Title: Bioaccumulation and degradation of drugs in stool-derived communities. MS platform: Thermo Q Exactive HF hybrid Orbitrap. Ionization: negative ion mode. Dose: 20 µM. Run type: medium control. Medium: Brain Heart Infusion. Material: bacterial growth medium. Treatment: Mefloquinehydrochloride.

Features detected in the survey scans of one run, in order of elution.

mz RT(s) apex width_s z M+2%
100.039 57 2.3e6 4 - -
118.021 57 2.0e6 2 - -
89.023 57 4.0e8 4 1 1
147.066 57 3.6e7 4 1 1
90.027 57 1.5e7 5 - -
112.985 57 1.4e7 12 - -
130.086 57 5.8e6 3 - -
187.041 57 4.4e6 5 - -
243.968 57 3.6e6 4 1 -
437.215 57 2.2e6 3 1 -
117.018 58 2.4e8 2 1 -
99.008 58 5.8e6 2 - -
336.130 59 3.9e6 4 1 -
89.008 59 7.6e6 2 - -
117.018 59 5.6e8 2 - -
173.093 59 4.6e6 7 - -
116.035 59 4.0e6 4 - -
257.028 60 2.9e6 5 1 -
291.120 60 2.4e6 5 1 -
117.018 61 6.7e8 2 1 1
73.029 61 1.9e7 5 1 -
99.008 61 1.3e7 4 - -
288.965 61 2.2e6 5 - -
176.038 61 2.3e6 11 - -
130.087 62 8.1e6 7 - -
116.994 62 1.1e7 2 - -
89.008 62 2.0e6 3 - -
275.104 63 3.2e6 5 1 -
328.188 63 3.0e6 15 - -
118.022 63 2.2e7 4 - -
122.024 63 6.4e6 6 1 -
425.241 63 1.5e6 8 - -
133.050 64 2.3e6 5 - -
423.115 65 7.8e6 5 1 3
451.184 65 3.5e6 4 1 -
238.021 65 1.7e6 14 - -
603.205 65 1.6e6 3 1 -
116.994 65 2.6e6 3 - -
485.171 66 1.8e6 5 1 -
225.088 66 6.6e7 5 1 1
259.076 66 1.3e7 5 1 4
453.200 67 2.1e6 4 1 -
227.103 68 3.0e7 6 1 1
112.985 68 9.2e6 3 - -
91.003 69 3.6e6 17 - -
212.056 69 2.0e6 5 1 -
103.003 69 1.8e6 2 - -
89.024 70 2.7e7 7 - -
188.056 70 1.8e6 11 - -
103.003 71 1.8e6 5 - -
291.099 72 2.7e6 6 1 -
274.120 75 3.8e6 9 - -
102.055 76 2.0e6 2 - -
133.050 77 4.8e6 2 - -
145.061 77 2.3e6 5 1 -
164.071 77 3.3e6 8 1 -
204.087 77 2.2e6 8 1 -
207.077 77 2.7e6 7 1 -
340.188 79 2.2e6 18 - -
222.077 79 1.8e6 7 1 -
420.114 79 1.7e6 10 1 98
130.050 79 2.6e7 6 1 1
88.040 79 3.7e6 6 1 -
133.050 80 2.6e7 3 - -
80.916 80 3.7e6 10 - -
249.088 80 2.6e6 9 - -
78.918 81 3.2e6 10 - -
295.094 81 2.9e6 9 1 -
253.093 81 1.8e6 8 1 -
133.050 83 5.1e7 3 - -
258.098 83 2.6e6 10 1 -
261.088 83 6.0e6 8 1 2
116.071 83 4.7e6 7 1 -
159.077 83 2.2e6 6 - -
188.092 83 2.1e6 17 1 -
225.088 84 2.9e7 6 1 1
133.050 85 6.1e7 6 1 1
156.066 87 3.1e7 7 1 1
161.045 87 2.7e6 12 - -
256.094 87 2.2e6 8 1 -
210.088 87 7.5e6 7 1 2
116.071 88 2.1e6 5 - -
184.061 89 2.0e6 7 1 -
216.087 89 1.7e6 5 1 -
197.056 90 2.8e6 5 1 -
112.985 90 1.3e7 12 - -
212.056 90 4.5e6 5 1 -
228.055 92 3.1e6 7 1 6
168.033 92 2.3e6 8 - -
87.008 95 7.3e6 12 1 -
228.033 95 1.7e6 6 1 5
151.006 96 1.6e6 4 - -
119.034 96 4.9e7 4 1 1
112.985 96 1.8e7 6 1 -
194.996 96 6.8e6 6 1 6
326.172 97 5.1e6 5 1 -
135.050 97 5.5e6 3 1 -
361.162 97 3.5e6 4 1 3
375.177 97 1.9e6 10 - -
112.985 98 1.5e7 3 - -
248.040 98 4.3e6 5 1 -
568.299 98 2.3e6 4 1 8
304.115 98 2.1e6 5 1 -
134.046 98 9.5e7 5 1 -
241.119 98 7.4e7 5 1 1
135.043 98 1.7e6 5 1 -
483.246 98 1.7e7 4 1 4
355.112 98 3.8e6 6 1 3
216.051 98 2.3e6 5 - -
87.008 99 4.1e6 4 - -
363.105 100 6.2e6 4 1 3
485.189 100 1.9e7 4 1 4
133.050 100 1.4e7 4 - -
245.060 100 3.0e6 5 1 7
331.079 101 3.3e6 4 1 3
184.072 101 2.3e6 4 1 -
116.034 101 2.3e6 4 1 -
111.019 101 1.7e6 3 - -
243.062 101 7.4e7 4 1 1
289.068 101 5.3e7 4 1 2
279.039 101 7.9e6 4 1 30
489.130 101 2.1e6 4 1 -
357.055 102 1.2e7 4 1 2
377.120 102 6.6e6 4 1 -
360.105 102 1.9e6 4 1 -
135.030 102 3.3e7 4 1 -
306.058 102 5.0e6 4 1 -
162.067 102 3.5e6 5 1 -
89.023 103 1.8e6 3 - -
112.985 103 1.3e7 6 - -
457.158 103 6.9e6 3 1 -
276.099 103 3.4e6 4 1 -
300.099 103 3.3e6 3 1 -
508.216 103 2.0e6 4 1 -
204.087 103 1.8e6 6 - -
312.095 104 1.1e8 4 1 2
443.142 104 8.0e6 3 1 3
455.142 104 4.4e6 3 1 -
198.088 104 1.7e6 4 1 -
191.019 104 2.0e6 13 1 -
130.087 104 1.8e6 2 - -
213.088 104 1.2e7 4 1 -
266.090 104 5.0e6 4 1 -
199.072 105 3.8e7 3 1 1
466.169 105 2.0e7 3 1 3
211.072 105 1.5e7 4 1 1
478.169 105 8.5e6 3 1 -
480.185 105 6.2e6 3 1 4
380.083 105 6.1e6 5 1 -
206.997 105 2.0e6 5 1 -
130.087 105 1.8e6 3 - -
89.024 105 1.7e6 3 - -
302.066 106 4.3e6 4 1 33
329.085 106 2.3e6 5 1 -
249.055 106 1.6e6 4 - -
112.051 106 2.7e6 3 - -
259.130 106 2.2e6 4 1 -
112.985 107 9.2e6 2 - -
133.050 107 1.1e7 5 1 -
400.147 107 2.9e6 6 1 -
89.024 108 1.7e6 3 1 -
190.928 109 2.0e6 11 1 4
194.103 109 1.3e7 3 1 1
161.045 109 4.3e6 4 - -
91.003 109 4.2e6 37 - -
187.072 110 2.2e6 4 1 2
113.035 110 2.0e6 3 1 -
75.008 110 1.7e6 3 - -
161.045 112 1.4e7 4 1 1
112.985 112 9.4e6 3 - -
75.008 113 2.8e6 9 1 -
338.172 113 1.6e6 6 1 -
291.099 113 3.3e6 2 1 -
275.104 114 1.1e7 4 1 1
312.157 114 3.7e6 4 1 -
152.057 114 1.7e6 3 1 -
290.115 114 2.6e6 3 1 -
503.215 115 3.1e6 3 1 5
151.025 115 5.4e7 2 1 -
112.985 115 1.2e7 4 - -
379.137 115 9.6e6 3 1 2
277.156 115 2.5e6 3 1 -
227.103 116 9.8e7 4 1 1
455.215 116 2.8e7 3 1 4
341.097 116 9.0e6 4 1 2
183.113 116 2.2e6 4 1 -
290.100 116 1.8e6 5 - -
130.087 116 2.0e6 10 - -
542.226 117 2.6e6 3 1 6
314.115 117 1.1e7 3 - -
407.167 118 3.1e6 4 1 3
130.087 118 1.9e6 4 - -
244.083 118 1.8e6 8 - -
133.050 118 4.5e6 6 - -
374.209 118 2.1e6 6 1 -
75.008 119 1.8e6 3 - -
179.056 119 3.6e6 6 1 -
89.024 119 1.8e6 4 1 -
249.136 120 2.2e7 2 1 1
293.049 120 4.1e6 6 1 -
295.141 120 3.5e6 2 1 -
342.240 120 3.2e6 4 1 2
494.262 120 1.2e7 3 1 4
215.033 120 2.0e6 7 1 36
112.985 121 1.2e7 5 - -
185.045 121 6.9e6 4 1 -
243.171 122 4.7e7 3 1 1
315.120 122 1.7e7 6 1 -
423.235 122 3.6e6 3 1 5
170.057 122 2.3e6 5 1 -
487.350 122 2.2e6 2 1 -
357.165 122 1.8e6 3 1 -
471.262 122 2.7e6 2 1 2
130.087 122 2.1e6 16 1 -
174.077 123 3.0e6 5 1 -
263.140 123 1.7e6 3 1 -
224.866 124 6.8e6 2 - -
230.103 124 1.6e6 3 1 -
206.997 125 4.2e6 3 1 5
259.076 126 1.3e7 3 1 4
277.156 126 6.5e6 2 1 1
328.224 126 1.6e6 4 1 -
503.288 126 2.6e6 3 1 6
425.277 127 4.1e6 3 1 4
261.128 127 2.3e6 3 1 4
233.104 127 4.9e7 3 1 1
267.074 127 6.1e6 3 1 -
184.072 127 1.7e6 3 1 -
144.030 127 3.2e6 3 1 -
235.120 127 2.3e6 2 1 -
625.336 128 1.7e6 3 1 9
268.178 128 3.1e6 3 1 -
190.072 129 2.8e6 3 1 -
279.110 130 1.0e7 2 1 1
347.098 130 2.1e6 2 1 -
489.272 130 9.6e6 3 1 5
269.081 130 3.7e6 3 1 31
229.098 130 2.2e6 2 - -
314.209 130 2.0e6 5 1 -
525.249 131 2.0e6 3 1 30
150.041 132 1.1e7 3 1 -
255.822 132 5.5e6 2 - -
257.819 132 5.1e6 2 - -
259.816 132 1.7e6 2 - -
395.194 132 5.3e7 2 1 3
431.170 132 8.8e6 2 1 30
186.018 132 4.3e6 2 - -
412.128 132 2.4e6 2 1 26
376.152 132 1.7e6 2 1 -
162.838 133 8.9e7 5 - -
160.841 133 8.6e7 3 - -
229.156 133 6.3e7 3 1 1
334.118 133 2.0e7 3 1 32
197.808 133 1.8e7 3 1 52
195.811 133 1.4e7 3 - -
187.037 133 6.0e6 3 1 29
158.846 133 5.6e6 5 - -
556.314 133 3.8e6 2 1 -
191.019 133 2.7e6 3 1 -
91.003 133 2.6e6 4 - -
161.842 133 2.3e6 5 - -
223.072 133 2.0e6 2 - -
356.129 133 1.7e6 3 1 -
402.119 133 1.7e6 2 - -
265.133 133 1.7e7 3 1 36
298.141 133 1.4e7 3 1 1
528.283 133 1.2e7 3 1 8
263.140 133 8.7e6 2 1 -
342.167 133 5.4e6 2 1 -
378.144 133 4.0e6 2 1 35
299.117 133 2.8e6 2 1 27
160.007 133 2.3e6 2 - -
215.033 133 2.3e6 5 - -
336.170 133 1.7e6 3 1 -
208.934 133 1.6e6 2 - -
96.969 133 2.0e6 4 - -
335.092 134 2.7e6 2 1 33
210.088 134 2.1e6 3 1 -
313.060 134 3.3e6 3 - -
134.894 134 1.7e6 4 - -
190.072 135 6.3e6 3 1 -
277.083 135 5.6e6 3 1 -
80.974 135 2.8e6 3 - -
293.151 135 2.3e6 3 1 -
288.123 136 1.0e7 2 1 31
324.100 136 7.8e6 2 1 63
261.128 136 6.7e6 2 1 4
391.209 136 3.9e6 5 1 -
108.901 136 2.3e6 2 - -
163.839 136 2.0e6 5 - -
297.105 136 1.9e6 2 - -
236.044 136 1.8e6 2 - -
160.841 136 9.7e7 3 - -
164.835 136 2.9e7 5 1 11
243.065 136 8.3e6 2 1 34
342.167 136 6.8e6 2 1 -
227.049 136 6.0e6 2 1 -
378.144 136 5.7e6 2 1 28
128.035 136 5.6e6 3 1 -
211.072 136 4.7e6 2 1 -
255.822 136 4.6e6 1 - -
257.819 136 4.3e6 1 - -
250.060 136 3.5e6 2 - -
185.056 136 3.3e6 2 1 -
366.090 136 2.7e6 2 1 35
110.898 136 2.7e6 2 - -
190.018 136 2.3e6 2 - -
215.103 136 2.1e6 2 1 -
330.113 136 2.1e6 2 1 -
201.802 136 2.1e6 5 - -
286.141 136 1.8e6 2 - -
259.816 136 1.7e6 1 - -
162.876 136 1.7e6 2 - -
405.155 136 1.6e6 2 1 34
369.178 136 1.6e6 2 1 -
419.207 136 4.2e6 2 - -
383.230 137 4.9e7 2 1 2
112.985 137 7.0e6 2 - -
459.229 137 4.3e6 2 1 -
326.209 137 4.3e6 5 1 -
207.088 137 3.9e6 2 1 -
330.204 137 2.0e6 2 1 -
314.209 137 1.7e6 2 1 -
203.082 137 2.9e7 2 1 -
277.015 137 2.6e6 2 1 36
214.083 137 1.9e6 4 - -
133.050 137 1.7e6 2 - -
164.071 138 1.2e8 3 1 -
287.044 138 1.2e7 2 1 6
91.003 138 3.9e6 19 - -
367.107 138 3.3e6 2 - -
371.005 138 2.1e6 2 1 -
147.044 138 1.9e6 3 1 -
118.930 138 1.7e6 3 - -
248.033 138 2.4e7 2 1 7
331.995 138 2.8e6 2 1 12
291.146 138 1.8e6 3 1 -
415.956 138 1.7e6 2 1 24
252.147 138 5.4e6 3 1 -
298.152 138 4.2e6 2 1 -
128.959 139 4.9e7 3 1 7
296.882 139 5.1e6 3 1 23
212.921 139 2.2e6 3 1 14
214.048 139 8.5e6 2 1 8
380.844 139 3.0e6 3 1 34
130.087 140 4.7e7 2 1 -
151.060 140 1.8e6 4 - -
128.035 141 2.8e6 4 - -
112.985 141 7.1e6 3 - -
227.140 142 3.5e7 3 1 1
330.204 142 2.0e6 3 1 -
344.219 142 1.7e6 4 1 -
180.066 142 8.3e6 2 1 -
300.193 142 6.7e6 3 1 2
407.204 142 6.1e6 3 1 3
276.018 142 4.4e6 2 1 -
193.073 142 3.9e6 2 1 -
89.024 142 2.9e6 3 - -
133.050 142 2.8e6 5 - -
215.033 143 1.2e7 2 1 32
179.056 143 8.9e6 3 1 -
316.188 143 3.3e6 2 1 -
320.162 143 3.2e6 2 1 -
225.061 143 2.7e6 3 1 -
328.152 143 5.5e6 3 1 2
282.085 143 3.7e6 2 1 -
309.134 143 3.6e6 2 1 31
273.157 143 3.1e6 2 1 -
318.149 143 2.8e6 2 1 -
116.034 143 2.3e6 3 1 -
215.103 143 2.2e6 2 1 -
319.162 143 2.0e6 2 - -
247.112 144 8.2e6 2 1 4
427.176 144 1.6e6 2 1 -
162.077 144 2.5e6 3 1 -
406.220 145 2.0e6 2 1 -
574.337 145 1.7e6 4 1 6
400.170 145 1.6e6 2 1 -
286.177 145 1.7e7 3 1 1
215.140 145 1.2e7 3 1 -
130.014 145 1.8e6 3 - -
299.098 146 7.4e6 6 1 3
560.276 146 4.1e6 2 1 5
395.204 146 3.7e6 2 1 4
466.241 146 2.9e6 2 1 5
322.154 146 2.8e6 3 1 32
160.061 146 1.1e7 2 1 -
190.072 146 2.3e6 3 1 -
340.125 146 2.2e6 2 1 5
119.034 147 3.6e7 5 1 1
148.043 147 1.4e7 3 1 4
155.009 147 3.0e6 2 1 -
211.028 147 2.4e6 3 1 7
111.019 147 1.8e6 2 - -
215.033 147 1.8e7 4 1 32
112.985 147 1.0e7 6 - -
235.109 147 4.2e6 2 1 -
114.019 147 3.9e6 3 - -
128.035 147 3.1e6 3 - -
197.012 147 2.0e6 4 1 4
